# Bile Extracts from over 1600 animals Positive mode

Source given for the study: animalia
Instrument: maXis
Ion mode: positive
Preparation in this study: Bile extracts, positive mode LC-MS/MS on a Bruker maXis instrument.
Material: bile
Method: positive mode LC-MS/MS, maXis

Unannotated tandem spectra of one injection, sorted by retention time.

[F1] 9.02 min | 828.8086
{"ions": [[158.955,6],[184.068,13],[185.077,6],[200.934,9],[200.953,19],[206.898,5],[216.926,46],[218.924,13],[226.949,100],[258.959,6],[284.937,5],[284.993,6],[294.928,12],[328.879,7],[336.926,5],[352.831,5],[352.900,22],[354.885,13],[362.924,7],[378.912,8],[399.967,5],[411.152,5],[420.882,16],[422.876,8],[430.921,13],[456.800,5],[488.867,8],[490.757,6],[606.819,5]]}

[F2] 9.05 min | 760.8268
{"ions": [[135.002,15],[145.112,6],[148.939,7],[158.969,17],[175.030,8],[184.073,42],[200.952,37],[216.886,6],[216.924,59],[218.920,23],[219.917,7],[226.953,100],[252.886,6],[270.962,6],[284.909,6],[284.951,5],[286.964,5],[294.860,5],[294.891,5],[294.934,12],[336.937,10],[341.080,6],[342.872,5],[352.893,11],[354.891,6],[362.924,11],[404.903,5],[420.845,5],[420.886,14],[423.928,5],[488.784,8]]}

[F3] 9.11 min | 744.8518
{"ions": [[135.004,9],[158.963,17],[200.884,7],[200.915,6],[200.952,100],[204.055,5],[206.893,5],[216.922,14],[218.923,5],[226.885,5],[226.916,9],[226.950,32],[252.870,4],[270.979,10],[320.868,5],[336.916,27],[388.852,6],[404.918,8],[407.996,5]]}

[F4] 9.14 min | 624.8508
{"ions": [[158.966,6],[186.956,2],[200.953,13],[216.924,11],[218.917,5],[226.949,14],[227.934,3],[289.943,4],[305.968,2],[309.946,2],[311.944,2],[331.956,4],[333.958,3],[351.959,3],[393.959,6],[413.989,3],[415.959,3],[421.224,3],[455.991,4],[456.994,4],[475.957,2],[475.997,7],[477.996,11],[478.963,3],[539.930,3],[540.003,17],[540.999,4],[541.044,3],[558.011,9],[559.014,4],[621.759,2],[621.842,3],[622.025,100],[622.846,2],[623.031,31]]}

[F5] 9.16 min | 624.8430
{"ions": [[158.963,6],[168.000,2],[200.950,12],[216.925,19],[218.918,5],[226.954,20],[294.939,2],[329.945,2],[331.953,4],[393.957,7],[411.985,3],[413.973,3],[415.969,4],[455.983,3],[475.994,5],[477.987,6],[494.009,2],[539.872,2],[540.009,13],[541.009,3],[558.023,6],[559.025,2],[621.808,2],[622.027,100],[623.029,19]]}

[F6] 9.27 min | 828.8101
{"ions": [[158.968,25],[162.052,7],[174.948,7],[184.077,13],[190.929,7],[200.905,6],[200.954,30],[216.922,68],[218.897,10],[218.919,11],[219.914,7],[226.949,100],[227.912,6],[227.954,13],[228.959,8],[244.986,6],[270.972,10],[316.898,6],[336.915,8],[352.800,6],[352.900,36],[356.966,8],[362.884,8],[362.918,17],[368.954,7],[388.834,6],[412.855,6],[416.753,5],[420.889,21],[422.877,6],[430.914,10],[445.246,6],[488.890,7],[492.946,6],[514.875,10],[557.850,6]]}

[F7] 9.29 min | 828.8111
{"ions": [[158.965,11],[200.955,22],[206.916,4],[216.923,49],[217.919,4],[218.917,5],[226.953,100],[227.961,7],[284.912,6],[285.990,5],[286.920,4],[294.935,12],[336.935,4],[352.896,13],[354.901,5],[362.922,9],[373.893,4],[420.878,16],[430.918,4],[437.938,4],[446.907,4],[488.787,4],[544.860,5],[556.889,4],[557.903,6],[692.832,4]]}

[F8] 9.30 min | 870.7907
{"ions": [[158.965,34],[160.973,5],[176.061,5],[200.955,28],[216.923,13],[218.921,9],[226.904,9],[226.950,100],[227.955,6],[258.892,9],[268.925,5],[270.977,16],[294.937,11],[326.900,8],[328.874,5],[336.921,9],[352.897,8],[362.932,11],[394.877,16],[396.890,11],[404.908,8],[430.916,12],[431.918,5],[462.870,5],[465.004,5],[472.922,5],[474.936,4],[528.852,5],[530.862,5],[596.835,6],[654.852,5]]}

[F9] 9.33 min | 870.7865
{"ions": [[135.005,12],[158.967,22],[175.028,7],[200.922,6],[200.952,34],[216.927,8],[226.951,100],[260.943,5],[270.979,21],[272.868,5],[294.938,12],[310.810,5],[326.898,12],[327.049,6],[327.234,6],[336.919,23],[362.922,18],[378.915,5],[391.941,5],[394.890,14],[404.918,6],[430.911,8],[462.768,5],[462.859,5],[466.906,6],[472.917,8],[498.885,6],[530.853,6]]}

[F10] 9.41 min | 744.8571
{"ions": [[134.027,4],[135.009,10],[158.959,5],[163.036,4],[184.081,3],[200.953,100],[201.982,5],[202.986,4],[216.917,7],[226.951,25],[247.103,4],[265.971,4],[268.945,4],[270.967,10],[271.001,5],[273.160,4],[301.912,4],[326.893,4],[336.914,15],[337.859,5],[337.927,4],[352.875,4],[404.912,10],[405.865,4],[430.905,4],[472.903,5],[540.886,5]]}

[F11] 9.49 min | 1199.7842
{"ions": [[136.010,3],[158.968,14],[216.916,3],[218.925,3],[226.953,32],[227.958,3],[294.930,3],[320.857,3],[336.926,6],[388.875,3],[420.887,4],[422.882,4],[430.900,4],[448.018,3],[498.919,3],[520.819,4],[556.874,4],[566.882,4],[588.899,3],[624.858,6],[724.779,3],[726.775,2],[728.776,2],[1060.175,3],[1197.766,5],[1199.779,100]]}

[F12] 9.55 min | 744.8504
{"ions": [[135.003,9],[158.967,12],[193.976,4],[200.897,4],[200.953,100],[202.994,5],[216.925,6],[218.920,8],[226.953,34],[270.978,12],[336.924,26],[362.923,5],[394.886,4],[404.912,13],[474.829,4],[540.904,4]]}

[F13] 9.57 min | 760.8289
{"ions": [[135.000,4],[158.969,16],[184.077,8],[200.950,20],[216.882,9],[216.924,67],[218.911,15],[226.953,100],[227.961,13],[270.961,4],[284.906,7],[294.924,9],[352.888,11],[353.894,7],[354.887,7],[362.904,7],[420.883,9],[422.928,5],[456.825,4],[472.892,4],[480.833,5]]}

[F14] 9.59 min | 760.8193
{"ions": [[158.966,32],[172.990,3],[184.070,9],[200.953,14],[216.925,58],[218.923,17],[226.888,5],[226.951,100],[228.955,4],[286.909,7],[286.965,4],[294.922,6],[352.827,3],[352.894,25],[354.887,5],[362.933,12],[394.857,3],[420.883,13],[421.214,4],[422.881,4],[430.929,4],[473.929,3],[476.950,3]]}

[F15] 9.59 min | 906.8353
{"ions": [[158.929,3],[158.964,13],[174.944,3],[176.977,3],[200.953,13],[206.889,2],[216.855,2],[216.928,7],[218.919,3],[226.952,100],[227.956,2],[270.983,5],[294.866,3],[294.932,9],[324.882,3],[338.959,2],[352.903,3],[354.898,2],[362.774,3],[362.926,34],[363.910,4],[380.940,4],[420.863,3],[430.844,5],[430.918,16],[431.900,3],[431.932,5],[498.876,4],[512.969,2],[566.892,5],[640.855,3],[662.146,2],[776.811,3],[779.600,3],[837.638,3]]}

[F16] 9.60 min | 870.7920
{"ions": [[135.006,7],[158.969,17],[158.996,4],[176.065,6],[200.955,34],[216.921,13],[226.899,12],[226.953,100],[227.957,4],[229.054,4],[230.002,4],[260.949,4],[268.906,4],[269.998,7],[270.969,16],[294.927,7],[298.997,5],[326.860,5],[326.903,13],[329.215,4],[336.932,23],[352.901,4],[362.913,12],[396.885,7],[404.921,4],[420.874,7],[430.909,5],[462.866,9]]}

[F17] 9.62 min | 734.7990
{"ions": [[107.968,7],[134.999,12],[158.961,24],[190.936,6],[200.952,53],[216.895,4],[216.922,9],[226.952,100],[256.895,4],[261.958,4],[270.956,15],[270.976,17],[320.859,4],[324.888,6],[326.885,7],[327.237,6],[336.927,8],[353.869,5],[362.847,5],[362.916,13],[394.877,8],[394.910,4],[430.883,7]]}

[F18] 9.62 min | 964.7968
{"ions": [[158.966,12],[160.990,6],[200.952,10],[216.923,29],[218.920,9],[226.917,26],[226.952,100],[270.986,7],[284.981,8],[286.898,10],[294.942,12],[310.928,5],[312.044,7],[336.916,12],[352.886,27],[353.918,7],[354.878,11],[357.887,5],[362.889,6],[362.931,15],[383.143,6],[420.771,5],[420.880,47],[421.906,6],[422.893,5],[430.875,12],[478.787,5],[478.865,5],[488.792,6],[488.874,12],[489.897,7],[490.868,6],[624.853,9],[642.721,6]]}

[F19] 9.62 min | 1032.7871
{"ions": [[135.013,6],[158.959,12],[176.070,13],[200.941,14],[216.928,19],[226.950,100],[260.138,5],[269.997,5],[270.974,7],[284.907,6],[294.941,5],[336.916,8],[351.185,5],[352.896,25],[353.902,7],[354.889,5],[362.922,32],[371.160,5],[380.961,7],[420.846,9],[420.888,26],[422.889,7],[430.890,12],[458.926,5],[472.895,6],[488.821,7],[488.858,12],[490.875,10],[514.899,6],[541.855,6],[556.862,11],[557.831,6],[558.950,5],[562.783,9],[624.848,8],[625.887,5]]}

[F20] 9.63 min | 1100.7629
{"ions": [[135.004,6],[158.966,31],[176.984,5],[199.783,7],[200.954,13],[216.923,19],[226.893,6],[226.954,100],[270.982,20],[284.916,5],[294.865,5],[294.932,9],[362.919,13],[378.887,6],[404.914,6],[416.839,5],[420.844,5],[420.887,21],[421.911,8],[422.878,5],[430.913,21],[488.868,9],[489.887,8],[490.826,5],[498.884,6],[498.924,10],[556.864,9],[558.842,6],[558.926,7],[608.868,5],[624.820,9],[626.867,7],[692.847,11],[694.840,5],[702.873,5],[741.674,5]]}

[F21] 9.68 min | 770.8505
{"ions": [[158.965,16],[176.069,3],[200.953,4],[216.918,5],[226.953,100],[227.960,2],[228.019,2],[228.961,3],[243.939,2],[270.976,3],[294.935,8],[362.928,19],[363.924,2],[430.911,8],[498.896,2]]}

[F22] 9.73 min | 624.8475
{"ions": [[135.008,4],[158.966,36],[160.034,5],[168.017,4],[200.952,8],[216.066,4],[216.893,9],[216.923,38],[217.929,4],[218.918,13],[226.911,9],[226.952,60],[227.966,5],[245.927,5],[269.005,4],[294.943,5],[311.288,6],[331.952,6],[340.342,5],[351.963,5],[352.874,4],[352.898,6],[353.923,4],[393.900,4],[393.967,4],[394.967,6],[413.927,5],[455.982,4],[476.005,9],[477.986,4],[539.976,9],[540.018,13],[558.009,8],[622.029,100],[622.941,9],[623.022,20]]}

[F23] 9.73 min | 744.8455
{"ions": [[135.007,12],[158.965,4],[162.984,3],[200.952,100],[216.918,7],[218.917,7],[226.919,7],[226.953,19],[252.823,3],[252.972,3],[268.931,4],[269.988,4],[270.923,4],[270.977,20],[272.047,3],[276.940,3],[336.848,3],[336.925,15],[337.925,3],[344.858,4],[355.155,3],[404.907,11],[406.956,3],[472.887,3]]}

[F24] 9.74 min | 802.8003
{"ions": [[135.004,7],[158.967,24],[176.068,4],[190.926,4],[192.913,4],[200.954,37],[216.925,16],[226.950,100],[227.948,4],[259.934,4],[260.931,4],[270.969,11],[294.943,4],[326.899,9],[336.928,13],[354.738,4],[362.919,8],[394.878,10],[396.881,5],[420.885,5],[430.924,5],[472.883,5],[531.822,4],[532.993,4],[572.873,3]]}

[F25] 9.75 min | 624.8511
{"ions": [[158.967,33],[162.048,3],[200.925,3],[200.954,14],[216.861,3],[216.922,29],[217.927,5],[218.916,21],[226.900,4],[226.951,43],[284.908,3],[289.934,5],[294.931,6],[311.299,3],[329.944,5],[331.950,6],[340.363,6],[349.951,5],[352.047,3],[352.875,3],[393.949,4],[413.971,4],[455.984,7],[475.958,5],[475.996,7],[477.975,7],[478.973,4],[539.998,13],[540.977,3],[558.020,6],[621.481,3],[621.528,3],[621.930,12],[622.026,100],[622.530,3],[623.027,14]]}

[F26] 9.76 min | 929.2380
{"ions": [[135.006,9],[158.964,29],[162.043,5],[162.061,5],[200.952,13],[216.901,11],[216.920,10],[218.915,8],[226.952,100],[260.939,6],[270.976,13],[284.898,6],[286.907,7],[326.900,5],[352.889,15],[354.882,5],[356.047,6],[359.208,5],[362.934,10],[396.870,6],[406.900,6],[420.835,10],[420.880,9],[437.189,6],[452.849,7],[454.830,5],[456.780,7],[488.864,11],[498.899,5],[588.822,5],[654.928,5]]}

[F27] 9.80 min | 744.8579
{"ions": [[135.007,11],[158.961,9],[200.951,100],[216.880,4],[216.925,6],[226.950,25],[270.978,15],[274.906,4],[286.818,4],[293.206,4],[336.925,31],[338.941,4],[404.909,6],[405.912,3],[472.921,7]]}

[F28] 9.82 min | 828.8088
{"ions": [[95.090,4],[135.003,3],[148.946,3],[158.968,8],[161.076,3],[200.948,8],[216.921,52],[218.922,18],[226.953,100],[262.888,3],[268.819,4],[270.961,3],[270.982,4],[290.910,3],[294.930,10],[352.834,4],[352.901,22],[354.892,10],[362.921,20],[362.955,4],[404.920,7],[420.889,19],[422.851,5],[422.889,5],[422.914,5],[430.839,4],[430.918,7],[488.854,4]]}

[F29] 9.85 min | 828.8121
{"ions": [[158.965,24],[164.122,5],[166.096,3],[174.950,9],[200.909,5],[200.958,17],[216.923,57],[218.917,9],[222.127,4],[226.952,100],[227.953,4],[270.967,6],[284.911,4],[294.931,8],[295.950,4],[298.007,4],[336.926,6],[352.889,15],[354.882,7],[362.911,14],[363.930,4],[380.953,3],[420.882,16],[421.865,4],[422.842,4],[422.888,5],[430.904,9],[488.885,4],[685.469,4]]}

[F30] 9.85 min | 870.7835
{"ions": [[135.001,6],[158.959,12],[159.975,5],[200.955,21],[208.893,6],[216.822,6],[216.929,8],[226.898,8],[226.949,100],[241.044,5],[260.950,8],[265.964,5],[270.973,19],[288.155,5],[294.940,19],[298.028,5],[306.934,6],[324.881,7],[325.211,7],[326.902,11],[334.973,5],[336.930,22],[362.876,6],[362.928,19],[394.871,7],[404.904,10],[420.876,10],[430.888,7],[430.926,21],[462.869,8],[463.993,5],[528.862,6],[566.899,7],[674.784,5],[685.396,8],[685.477,6]]}

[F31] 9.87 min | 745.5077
{"ions": [[135.001,13],[158.966,10],[200.953,100],[201.957,12],[206.903,7],[216.930,11],[226.954,48],[251.025,5],[258.920,8],[268.931,8],[269.996,6],[270.981,22],[312.023,5],[327.205,6],[336.925,53],[337.898,5],[338.955,6],[339.131,5],[348.989,5],[378.915,6],[404.892,9],[404.924,7],[422.000,5],[436.878,5],[540.897,7],[685.443,13],[686.431,7],[686.461,8]]}

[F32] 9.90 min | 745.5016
{"ions": [[135.002,13],[158.966,7],[200.954,100],[201.960,6],[216.904,6],[216.923,7],[226.953,16],[270.975,25],[300.148,5],[336.920,22],[352.899,4],[391.156,4],[394.999,4],[404.917,7],[472.911,4]]}

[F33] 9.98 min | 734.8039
{"ions": [[120.984,5],[135.003,24],[158.931,5],[158.967,38],[200.953,25],[216.924,5],[218.921,12],[226.915,20],[226.953,100],[227.954,8],[260.947,7],[270.977,19],[294.935,13],[310.932,7],[336.923,9],[352.894,7],[362.925,10],[391.893,4],[410.841,5],[420.881,6],[430.912,13],[556.874,5],[673.499,4],[731.602,4]]}

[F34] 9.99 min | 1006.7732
{"ions": [[135.002,9],[158.966,12],[176.067,6],[200.955,17],[216.090,5],[216.910,6],[216.929,7],[226.951,100],[270.971,20],[294.935,7],[316.000,5],[336.936,9],[352.873,5],[352.906,10],[362.919,21],[399.198,5],[404.905,12],[409.039,4],[430.911,31],[431.914,5],[447.912,5],[462.872,11],[463.185,5],[472.907,9],[498.902,12],[528.692,5],[528.879,5],[530.848,12],[531.882,5],[532.841,5],[532.954,5],[534.921,5],[540.879,5],[587.163,5],[608.882,5],[616.841,4]]}

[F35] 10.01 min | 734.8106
{"ions": [[132.993,4],[135.006,12],[158.963,24],[190.928,3],[200.953,35],[216.928,7],[226.952,100],[259.113,4],[260.952,5],[266.963,4],[270.962,8],[270.982,9],[294.934,6],[296.872,3],[324.906,4],[326.848,5],[326.890,4],[336.921,8],[352.890,3],[362.918,14],[392.889,3],[396.926,4],[430.909,4]]}

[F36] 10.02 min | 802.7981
{"ions": [[132.989,4],[135.004,4],[158.965,38],[159.968,5],[176.069,4],[180.982,5],[184.053,4],[200.952,28],[216.926,5],[226.952,100],[227.953,20],[260.976,5],[270.978,15],[294.940,5],[336.929,21],[362.927,17],[368.890,4],[368.976,4],[394.891,9],[399.179,4],[421.828,5],[421.918,5],[430.912,6],[460.871,5],[464.860,7],[466.981,5],[664.904,5]]}

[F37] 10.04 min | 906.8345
{"ions": [[134.999,3],[158.967,11],[200.953,4],[226.950,100],[227.938,2],[227.960,8],[270.961,5],[294.919,4],[294.940,6],[296.864,2],[297.994,3],[298.030,2],[336.916,3],[352.895,2],[362.921,35],[363.907,4],[404.908,2],[430.830,4],[430.915,30],[472.905,3],[498.895,7],[566.890,3],[770.847,2],[813.566,2]]}

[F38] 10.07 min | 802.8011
{"ions": [[124.085,3],[134.026,4],[134.987,4],[156.993,4],[158.968,25],[200.953,16],[216.923,12],[218.924,5],[226.902,6],[226.951,100],[227.955,5],[232.871,3],[242.915,5],[268.945,4],[269.999,5],[270.975,15],[294.937,13],[298.027,3],[317.168,4],[326.872,6],[330.103,4],[336.926,8],[346.885,3],[352.841,4],[352.894,5],[362.924,19],[394.885,4],[396.895,4],[403.264,3],[404.902,5],[430.847,5],[430.917,5],[460.874,3],[566.853,4],[634.863,5]]}

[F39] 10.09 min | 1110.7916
{"ions": [[158.967,33],[176.061,8],[226.953,100],[227.884,6],[227.959,16],[270.977,13],[294.933,10],[336.925,7],[362.923,52],[363.913,5],[380.948,8],[396.873,6],[404.910,8],[410.856,5],[421.896,8],[422.240,6],[422.885,7],[428.816,5],[430.825,5],[430.909,91],[431.903,10],[456.172,7],[472.894,9],[498.894,24],[534.981,7],[540.886,7],[556.839,6],[566.900,23],[632.770,5],[634.793,8],[634.866,16],[770.852,5],[771.854,6],[772.863,6],[838.855,6]]}

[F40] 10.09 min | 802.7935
{"ions": [[107.969,4],[135.001,6],[158.959,17],[184.073,4],[200.953,27],[216.897,4],[216.922,5],[226.918,18],[226.950,100],[227.962,5],[265.962,5],[270.984,7],[294.933,8],[326.884,6],[328.886,3],[336.922,9],[352.893,4],[362.927,6],[394.175,3],[396.906,4],[430.891,9],[430.920,7],[460.870,4],[466.970,3],[476.986,4],[487.944,3],[488.874,4],[502.950,4],[530.858,3],[598.843,4]]}
